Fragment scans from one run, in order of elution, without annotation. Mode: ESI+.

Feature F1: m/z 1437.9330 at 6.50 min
223.152 (1), 495.325 (1), 709.448 (1), 717.459 (1), 751.460 (1), 1437.933 (100)

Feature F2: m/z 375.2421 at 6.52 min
91.021 (12), 131.058 (17), 135.091 (10), 159.094 (10), 169.079 (12), 185.112 (9), 268.982 (13), 285.001 (15), 286.996 (18), 287.149 (58), 289.164 (13), 293.167 (15), 301.046 (12), 311.177 (31), 329.192 (37), 373.266 (12), 373.348 (100), 375.244 (34)

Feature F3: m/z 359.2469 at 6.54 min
91.021 (78), 105.040 (38), 117.041 (63), 119.057 (42), 129.042 (65), 131.058 (85), 133.073 (39), 141.043 (44), 143.059 (100), 145.076 (43), 155.061 (52), 157.077 (46), 169.079 (34), 171.094 (40), 183.096 (55), 185.111 (45), 299.189 (35), 359.246 (99)

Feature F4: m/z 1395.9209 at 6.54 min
223.151 (2), 263.183 (1), 333.196 (1), 339.245 (1), 373.270 (1), 495.322 (1), 709.452 (2), 1111.687 (1), 1391.913 (2), 1392.903 (2), 1393.900 (3), 1395.923 (100)

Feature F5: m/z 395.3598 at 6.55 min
81.035 (22), 95.053 (27), 105.039 (22), 107.055 (20), 109.071 (19), 119.057 (21), 123.089 (15), 131.057 (31), 133.074 (43), 145.075 (100), 147.092 (47), 157.077 (25), 159.093 (92), 161.108 (21), 173.110 (26), 199.128 (23), 213.145 (15), 395.360 (62)

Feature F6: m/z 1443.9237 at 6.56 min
433.214 (1), 495.327 (1), 635.414 (1), 661.430 (1), 705.451 (1), 717.460 (2), 718.466 (1), 831.494 (1), 1159.678 (1), 1329.891 (1), 1355.907 (1), 1381.908 (2), 1382.909 (1), 1383.920 (1), 1439.935 (6), 1440.935 (6), 1441.931 (2), 1443.924 (100)

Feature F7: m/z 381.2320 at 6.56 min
95.052 (4), 143.059 (3), 145.078 (5), 149.105 (3), 157.077 (5), 189.140 (2), 209.107 (3), 293.167 (11), 311.177 (22), 312.181 (5), 329.188 (13), 330.194 (3), 331.200 (3), 339.183 (24), 340.184 (7), 363.292 (3), 379.234 (5), 381.232 (100)

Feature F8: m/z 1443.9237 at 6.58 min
495.327 (2), 496.334 (1), 591.391 (1), 635.417 (1), 661.436 (1), 717.457 (2), 718.462 (1), 749.441 (1), 1329.888 (1), 1330.896 (1), 1356.912 (1), 1381.907 (3), 1382.906 (2), 1383.911 (1), 1439.937 (6), 1440.940 (5), 1441.937 (2), 1443.924 (100)

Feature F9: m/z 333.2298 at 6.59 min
81.036 (3), 91.021 (3), 93.036 (4), 95.053 (4), 105.039 (4), 117.041 (3), 119.056 (4), 121.073 (3), 131.057 (4), 133.074 (3), 145.076 (4), 147.091 (4), 159.093 (5), 173.110 (3), 177.106 (3), 187.095 (3), 291.179 (22), 333.229 (100)

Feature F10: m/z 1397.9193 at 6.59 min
223.152 (2), 1393.914 (2), 1394.914 (3), 1395.922 (90), 1397.920 (100)

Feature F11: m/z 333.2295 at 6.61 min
81.035 (1), 91.021 (2), 93.038 (2), 95.054 (4), 107.055 (1), 109.071 (2), 117.040 (1), 131.058 (2), 145.077 (2), 159.092 (2), 173.110 (2), 177.105 (2), 225.029 (1), 291.180 (20), 292.182 (2), 293.166 (1), 331.206 (2), 333.230 (100)

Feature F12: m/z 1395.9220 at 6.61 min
223.152 (1), 263.186 (1), 495.322 (1), 709.455 (1), 710.456 (1), 1393.904 (1), 1395.923 (100)

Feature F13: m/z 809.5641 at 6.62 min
333.230 (1), 495.230 (1), 807.478 (1), 809.564 (100)

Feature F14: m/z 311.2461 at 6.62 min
81.035 (12), 93.038 (12), 95.053 (17), 107.055 (12), 109.070 (13), 121.073 (14), 123.088 (12), 125.068 (61), 135.090 (20), 141.102 (39), 149.107 (8), 153.102 (9), 155.082 (100), 156.086 (12), 205.175 (12), 223.188 (32), 233.173 (11), 251.185 (16)

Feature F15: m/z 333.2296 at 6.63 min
93.037 (1), 95.053 (3), 107.054 (2), 117.040 (1), 119.057 (2), 133.073 (2), 135.052 (1), 145.075 (1), 151.085 (1), 159.092 (1), 177.105 (6), 219.158 (2), 224.075 (2), 238.095 (3), 252.092 (3), 291.180 (29), 292.184 (3), 333.230 (100)

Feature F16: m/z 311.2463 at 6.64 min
79.020 (10), 81.035 (13), 93.037 (21), 95.053 (20), 97.069 (11), 107.055 (18), 109.071 (14), 121.072 (18), 125.068 (100), 135.090 (23), 141.102 (10), 149.107 (9), 153.102 (10), 155.083 (23), 205.176 (11), 223.188 (24), 233.171 (10), 251.184 (16)

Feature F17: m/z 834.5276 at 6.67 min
101.028 (64), 123.052 (28), 155.082 (58), 183.116 (84), 223.151 (100), 249.170 (93), 291.147 (38), 305.235 (30), 359.249 (33), 545.357 (28), 563.371 (55), 581.385 (34), 595.401 (35), 613.409 (52), 614.412 (26), 631.420 (72), 632.423 (34), 681.458 (39)

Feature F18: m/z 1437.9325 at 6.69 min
495.328 (1), 709.449 (1), 751.463 (1), 1153.700 (1), 1437.932 (100)

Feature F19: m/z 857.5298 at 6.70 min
96.996 (33), 101.028 (100), 111.015 (27), 123.052 (30), 129.027 (31), 155.082 (57), 161.057 (41), 183.117 (55), 223.152 (71), 225.058 (49), 249.169 (81), 359.249 (33), 563.369 (25), 613.377 (24), 613.409 (34), 631.418 (26), 645.400 (23), 663.414 (24)

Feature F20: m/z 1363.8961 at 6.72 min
155.082 (2), 223.152 (3), 249.170 (3), 263.184 (1), 359.251 (2), 399.245 (1), 427.313 (1), 545.358 (2), 563.376 (1), 581.382 (2), 595.400 (1), 613.410 (3), 631.420 (4), 632.419 (1), 663.447 (2), 681.458 (3), 682.463 (1), 1363.896 (100)

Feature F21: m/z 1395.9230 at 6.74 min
495.328 (1), 709.454 (1), 710.456 (1), 1393.907 (1), 1395.923 (100)

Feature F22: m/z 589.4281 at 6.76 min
121.071 (1), 135.092 (1), 197.114 (1), 322.259 (1), 337.196 (1), 411.354 (2), 491.426 (1), 549.362 (1), 550.373 (1), 558.019 (1), 586.457 (3), 587.279 (1), 587.312 (1), 587.361 (2), 587.397 (2), 587.445 (2), 587.557 (1), 589.427 (100)

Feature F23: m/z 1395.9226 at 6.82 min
223.152 (1), 495.325 (1), 706.442 (1), 709.454 (1), 1393.903 (1), 1395.923 (100)

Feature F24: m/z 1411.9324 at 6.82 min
495.328 (1), 717.456 (1), 1409.914 (2), 1411.933 (100)

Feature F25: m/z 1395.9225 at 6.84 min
183.117 (1), 223.151 (2), 224.155 (1), 263.186 (1), 264.189 (1), 495.326 (1), 596.402 (1), 628.429 (1), 646.441 (1), 696.477 (1), 706.442 (1), 709.452 (2), 1169.727 (1), 1395.922 (100)

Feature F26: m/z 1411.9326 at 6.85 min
717.455 (1), 1409.428 (1), 1409.924 (1), 1411.933 (100)

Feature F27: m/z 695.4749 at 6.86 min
107.055 (32), 121.073 (25), 123.052 (50), 135.090 (28), 145.075 (33), 147.092 (29), 149.107 (43), 155.082 (54), 159.093 (39), 161.108 (27), 183.116 (80), 191.122 (41), 223.151 (100), 233.100 (24), 245.174 (25), 263.186 (89), 267.217 (62), 373.265 (32)

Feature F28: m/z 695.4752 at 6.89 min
107.056 (45), 123.052 (30), 131.058 (26), 135.091 (24), 145.075 (29), 147.091 (39), 149.107 (32), 155.081 (54), 163.089 (29), 183.115 (61), 191.121 (33), 223.151 (100), 245.175 (25), 263.185 (69), 267.217 (45), 577.393 (30), 595.396 (25), 693.437 (26)

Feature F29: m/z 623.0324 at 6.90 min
289.931 (6), 331.942 (9), 351.949 (6), 393.964 (16), 413.969 (11), 415.965 (11), 455.982 (15), 457.979 (6), 475.990 (20), 477.986 (32), 540.004 (83), 541.007 (9), 558.016 (24), 623.032 (100)

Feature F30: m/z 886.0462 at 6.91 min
96.996 (50), 101.027 (30), 129.029 (13), 155.080 (13), 157.025 (100), 183.117 (21), 185.023 (94), 199.041 (24), 223.151 (26), 249.081 (73), 249.169 (17), 291.146 (15), 341.236 (13), 392.305 (41), 393.307 (13), 581.383 (12), 613.408 (25), 663.448 (14)

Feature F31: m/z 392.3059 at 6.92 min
81.035 (1), 105.039 (2), 109.071 (1), 117.041 (1), 123.089 (1), 131.058 (1), 133.073 (1), 145.076 (3), 147.090 (2), 157.077 (2), 159.092 (4), 161.108 (1), 173.110 (1), 350.257 (29), 351.261 (4), 352.268 (1), 390.290 (1), 392.306 (100)

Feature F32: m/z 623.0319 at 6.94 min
269.922 (4), 289.930 (5), 331.944 (9), 351.950 (6), 353.946 (4), 393.963 (16), 413.970 (10), 415.965 (12), 455.982 (16), 457.979 (4), 475.990 (17), 477.985 (30), 540.004 (79), 541.005 (10), 558.015 (24), 623.032 (100)

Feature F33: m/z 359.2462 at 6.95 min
79.019 (3), 93.037 (4), 105.038 (3), 117.039 (5), 119.056 (3), 129.042 (2), 131.058 (5), 143.061 (5), 145.076 (3), 147.092 (3), 159.093 (3), 169.077 (3), 185.112 (3), 203.124 (2), 317.197 (17), 318.204 (2), 357.231 (6), 359.246 (100)

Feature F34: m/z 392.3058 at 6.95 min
81.035 (4), 95.053 (2), 133.074 (2), 145.075 (2), 157.078 (3), 159.094 (4), 223.045 (3), 225.026 (3), 225.040 (3), 227.018 (2), 251.036 (3), 300.043 (2), 332.245 (9), 350.256 (22), 351.261 (3), 389.394 (3), 390.289 (77), 392.305 (100)

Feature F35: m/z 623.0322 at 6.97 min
269.924 (4), 289.930 (5), 331.943 (10), 351.952 (6), 353.946 (4), 393.964 (19), 413.970 (12), 415.966 (10), 455.982 (16), 457.979 (5), 475.990 (15), 477.985 (33), 540.004 (87), 541.007 (11), 558.015 (27), 621.307 (4), 623.032 (100)

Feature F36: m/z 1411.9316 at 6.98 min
223.150 (1), 495.326 (1), 717.456 (1), 1409.909 (1), 1411.933 (100)

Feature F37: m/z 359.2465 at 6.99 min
93.037 (2), 109.070 (3), 117.040 (4), 130.975 (4), 131.058 (2), 133.071 (2), 160.094 (2), 161.109 (2), 165.057 (2), 169.079 (3), 175.127 (2), 198.977 (2), 255.196 (2), 313.191 (2), 317.196 (12), 318.200 (2), 357.229 (10), 359.246 (100)

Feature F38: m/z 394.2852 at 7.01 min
350.261 (2), 352.237 (14), 353.240 (3), 391.282 (1), 392.305 (5), 394.285 (100)

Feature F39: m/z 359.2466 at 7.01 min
81.035 (3), 97.067 (3), 112.960 (3), 130.974 (6), 131.061 (3), 147.095 (3), 148.986 (6), 159.095 (3), 166.999 (5), 187.113 (6), 196.121 (7), 205.126 (10), 317.199 (25), 336.268 (7), 336.774 (5), 355.249 (4), 357.228 (5), 359.246 (100)

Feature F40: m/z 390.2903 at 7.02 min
149.109 (6), 157.074 (5), 207.012 (13), 208.010 (5), 223.042 (8), 224.048 (7), 225.026 (29), 226.026 (13), 237.128 (7), 299.047 (16), 300.049 (8), 301.049 (7), 321.318 (6), 349.225 (6), 350.257 (56), 352.238 (65), 388.384 (21), 390.289 (100)

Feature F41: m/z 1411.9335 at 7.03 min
223.152 (1), 263.185 (1), 495.328 (1), 717.458 (2), 718.461 (1), 1127.698 (1), 1411.934 (100)

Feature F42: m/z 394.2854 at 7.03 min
350.258 (3), 351.257 (1), 352.237 (15), 353.239 (2), 392.306 (10), 394.285 (100)

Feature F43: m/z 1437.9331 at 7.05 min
129.027 (1), 155.081 (1), 223.150 (1), 309.151 (1), 495.326 (1), 699.410 (1), 709.450 (1), 751.468 (1), 752.474 (1), 1153.695 (1), 1211.757 (1), 1377.921 (1), 1395.901 (1), 1395.960 (1), 1396.925 (1), 1397.935 (1), 1435.918 (1), 1437.933 (100)

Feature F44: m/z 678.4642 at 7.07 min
97.033 (25), 123.052 (33), 129.027 (59), 129.064 (23), 135.090 (23), 147.092 (27), 149.107 (22), 155.082 (24), 161.109 (22), 183.117 (51), 191.122 (20), 193.066 (25), 223.152 (100), 251.112 (27), 263.186 (53), 267.217 (24), 277.130 (21), 289.203 (20)

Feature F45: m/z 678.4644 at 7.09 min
97.033 (30), 107.055 (24), 123.052 (35), 129.027 (62), 135.090 (23), 147.091 (26), 149.108 (23), 155.082 (25), 161.109 (26), 183.116 (46), 191.123 (23), 193.065 (28), 223.151 (100), 245.173 (21), 251.112 (28), 263.186 (50), 267.218 (24), 351.279 (23)

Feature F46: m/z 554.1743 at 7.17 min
73.011 (7), 207.013 (11), 223.046 (79), 224.046 (17), 225.026 (44), 226.026 (8), 266.984 (16), 281.038 (24), 282.038 (7), 284.996 (44), 285.997 (11), 299.049 (62), 300.050 (16), 301.048 (9), 355.061 (100), 356.061 (35), 357.059 (20), 371.092 (15)

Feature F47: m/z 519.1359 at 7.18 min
73.011 (7), 147.040 (16), 149.020 (36), 167.033 (29), 221.066 (6), 225.026 (12), 239.078 (11), 281.038 (42), 282.038 (10), 283.021 (9), 299.049 (100), 300.050 (27), 301.048 (14), 326.955 (11), 344.967 (26), 345.967 (7), 359.020 (11), 415.030 (9)

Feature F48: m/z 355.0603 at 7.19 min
73.011 (26), 91.024 (8), 105.039 (14), 122.069 (2), 250.952 (6), 266.985 (49), 267.986 (10), 268.965 (32), 269.965 (8), 270.961 (4), 284.997 (100), 285.997 (22), 286.994 (12), 303.008 (9), 304.007 (3), 355.061 (9)

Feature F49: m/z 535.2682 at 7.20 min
73.011 (3), 207.013 (3), 223.046 (15), 225.025 (12), 266.985 (8), 281.038 (6), 284.996 (19), 285.997 (4), 299.049 (14), 300.050 (3), 355.061 (29), 356.061 (7), 371.093 (4), 435.248 (6), 447.213 (5), 507.272 (11), 508.276 (4), 535.268 (100)

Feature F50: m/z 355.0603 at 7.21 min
73.010 (26), 91.023 (12), 95.051 (4), 105.040 (19), 107.055 (9), 109.071 (5), 122.068 (5), 124.084 (14), 152.081 (5), 250.952 (10), 266.985 (55), 267.986 (11), 268.965 (31), 284.996 (100), 285.996 (19), 286.993 (10), 303.007 (11), 355.057 (10)

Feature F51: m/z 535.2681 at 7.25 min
73.011 (4), 207.013 (3), 223.046 (16), 225.025 (12), 266.984 (8), 281.038 (6), 284.996 (21), 285.997 (4), 299.049 (16), 300.049 (3), 355.060 (31), 356.062 (8), 371.093 (4), 435.248 (5), 447.213 (5), 507.272 (10), 508.276 (4), 535.268 (100)

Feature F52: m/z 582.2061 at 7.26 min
223.043 (23), 281.036 (14), 284.996 (16), 299.049 (46), 355.061 (31), 503.243 (18), 520.244 (76), 521.249 (39), 549.247 (54), 550.253 (44), 551.262 (19), 553.279 (18), 579.259 (100), 579.384 (28), 579.453 (16), 580.263 (57), 580.422 (22), 580.501 (17)

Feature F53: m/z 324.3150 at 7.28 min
69.033 (4), 71.049 (6), 83.051 (5), 88.078 (17), 95.053 (4), 97.069 (6), 114.063 (3), 135.091 (4), 142.096 (8), 156.114 (21), 170.130 (23), 184.148 (18), 198.165 (11), 212.183 (7), 226.199 (5), 240.215 (5), 254.232 (9), 324.315 (100)

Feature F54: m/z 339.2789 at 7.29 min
79.020 (4), 81.035 (10), 93.037 (7), 95.053 (14), 107.055 (6), 109.071 (10), 121.072 (9), 123.088 (5), 125.068 (6), 135.090 (6), 141.101 (10), 153.104 (8), 169.136 (31), 183.116 (100), 184.119 (12), 251.220 (30), 261.204 (4), 279.221 (8)

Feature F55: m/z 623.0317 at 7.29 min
289.930 (4), 291.926 (4), 331.943 (10), 351.950 (7), 373.959 (4), 393.964 (17), 413.970 (11), 415.966 (10), 455.981 (16), 457.978 (5), 475.989 (16), 477.985 (28), 540.003 (79), 541.006 (9), 558.015 (27), 623.031 (100)

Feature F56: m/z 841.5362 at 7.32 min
101.028 (100), 123.052 (38), 129.027 (32), 155.082 (41), 161.058 (38), 183.116 (75), 223.151 (97), 249.169 (91), 545.359 (33), 563.372 (48), 581.381 (44), 595.399 (39), 613.410 (67), 614.413 (34), 631.421 (85), 632.424 (37), 663.447 (34), 681.457 (65)

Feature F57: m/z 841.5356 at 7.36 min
101.028 (100), 123.052 (26), 129.027 (24), 155.082 (38), 161.057 (32), 183.116 (71), 223.151 (90), 249.169 (85), 359.249 (31), 545.359 (24), 563.372 (47), 581.384 (33), 595.399 (32), 613.410 (48), 631.422 (63), 632.422 (28), 663.446 (26), 681.459 (51)

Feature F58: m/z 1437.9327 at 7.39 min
709.453 (1), 1153.696 (1), 1377.905 (1), 1378.921 (1), 1437.933 (100)

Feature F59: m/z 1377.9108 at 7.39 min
223.150 (1), 495.323 (1), 709.458 (1), 1377.912 (100)

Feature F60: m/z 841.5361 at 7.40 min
101.028 (100), 155.082 (44), 161.057 (39), 183.116 (46), 223.151 (88), 249.168 (61), 291.145 (28), 359.249 (33), 409.293 (27), 545.358 (33), 563.373 (36), 595.400 (29), 613.409 (66), 631.421 (51), 632.426 (29), 681.455 (37), 839.538 (36), 839.588 (31)

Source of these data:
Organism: Rivulariaceae (cyanobacteria)
Acquired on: maXis
Run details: extract: crude extract; method: C18 reversed phase LC-MS/MS, maXis Q-TOF, ESI
Project: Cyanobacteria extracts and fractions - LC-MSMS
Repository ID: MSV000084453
